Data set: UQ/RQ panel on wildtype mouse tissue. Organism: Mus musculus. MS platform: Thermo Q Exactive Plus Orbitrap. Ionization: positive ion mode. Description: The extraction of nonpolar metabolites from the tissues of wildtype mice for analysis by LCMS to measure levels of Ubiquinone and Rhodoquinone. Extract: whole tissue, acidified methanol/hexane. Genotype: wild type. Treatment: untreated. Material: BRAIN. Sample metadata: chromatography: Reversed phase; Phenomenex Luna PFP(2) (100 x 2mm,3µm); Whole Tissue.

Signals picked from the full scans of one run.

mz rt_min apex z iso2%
919.468 0.74 2.5e4 - -
913.449 0.74 1.1e5 - -
856.506 0.74 8.3e4 - -
899.625 0.74 3.0e4 - -
974.415 0.74 2.9e4 - -
873.469 0.74 2.8e4 - -
851.634 0.74 2.5e4 - -
872.494 0.74 6.1e4 - -
891.463 0.74 4.3e4 - -
915.445 0.74 4.1e4 - -
953.420 0.74 3.7e4 - -
996.406 0.75 5.7e4 - -
938.433 0.75 5.6e4 - -
915.456 0.75 3.5e4 - -
918.451 0.75 3.3e4 - -
787.484 0.75 2.7e4 - -
916.449 0.75 4.0e4 - -
610.722 0.75 3.6e4 - -
891.451 0.75 3.6e4 - -
888.439 0.75 3.6e4 1 -
963.471 0.75 8.2e4 - -
930.421 0.75 5.9e4 - -
952.418 0.75 5.8e4 - -
877.495 0.75 2.8e4 - -
998.409 0.75 2.8e4 - -
914.446 0.75 8.7e4 - -
965.479 0.75 4.2e4 - -
958.440 0.75 3.3e4 - -
890.450 0.76 6.7e4 - -
738.554 0.76 3.5e4 - -
870.488 0.76 1.2e5 - -
928.408 0.76 1.1e5 1 -
937.437 0.76 8.4e4 - -
923.483 0.76 5.9e4 - -
906.446 0.76 3.8e4 - -
851.481 0.76 2.5e4 - -
786.485 0.76 2.9e4 - -
811.532 0.76 2.7e4 - -
851.656 0.76 3.6e4 - -
842.510 0.76 3.4e4 - -
785.532 0.77 5.6e4 - -
823.528 0.77 6.0e4 - -
851.633 0.77 3.3e4 - -
630.202 0.77 3.0e4 - -
769.849 0.77 2.7e4 - -
606.296 0.77 7.4e4 1 -
866.465 0.77 2.5e4 - -
853.653 0.78 6.4e4 - -
776.790 0.78 4.6e4 - -
915.462 0.78 2.5e4 - -
824.563 0.78 8.7e4 1 -
789.504 0.78 5.3e4 - -
886.549 0.78 2.4e4 - -
871.547 0.78 6.1e4 - -
872.565 0.78 6.0e4 - -
893.507 0.78 2.7e4 - -
765.517 0.79 3.7e4 - -
803.580 0.80 4.1e4 - -
811.526 0.80 3.1e4 - -
928.578 0.81 2.6e4 - -
792.859 0.81 3.2e4 - -
877.507 0.81 3.1e4 - -
768.181 0.81 2.7e4 - -
892.486 0.82 3.7e4 - -
846.508 0.82 4.5e4 - -
785.572 0.83 9.8e4 - -
792.249 0.83 4.6e4 - -
882.511 0.83 4.1e4 - -
769.267 0.83 3.4e4 - -
811.665 0.83 2.9e4 - -
787.606 0.83 5.4e4 - -
874.475 0.83 3.3e4 - -
829.555 0.83 5.3e4 - -
803.571 0.83 4.1e4 - -
881.504 0.83 3.5e4 - -
848.468 0.83 3.0e4 - -
854.577 0.84 8.1e4 - -
789.537 0.84 6.7e4 - -
738.543 0.84 4.6e4 1 -
910.558 0.84 4.6e4 - -
928.776 0.84 3.9e4 - -
792.311 0.84 3.8e4 - -
777.270 0.84 3.6e4 - -
902.574 0.84 3.1e4 - -
862.523 0.84 3.0e4 - -
604.536 0.84 1.0e5 - -
831.526 0.84 7.6e4 - -
805.561 0.84 6.7e4 - -
880.503 0.84 6.3e4 - -
855.567 0.84 4.0e4 - -
776.323 0.84 8.2e4 - -
820.581 0.84 9.7e4 1 -
765.523 0.84 4.2e4 - -
773.594 0.85 7.6e4 - -
768.322 0.85 7.4e4 - -
835.518 0.86 5.6e4 - -
811.651 0.86 2.6e4 - -
866.453 0.86 3.9e4 - -
742.555 0.86 4.7e4 - -
855.567 0.87 4.5e4 - -
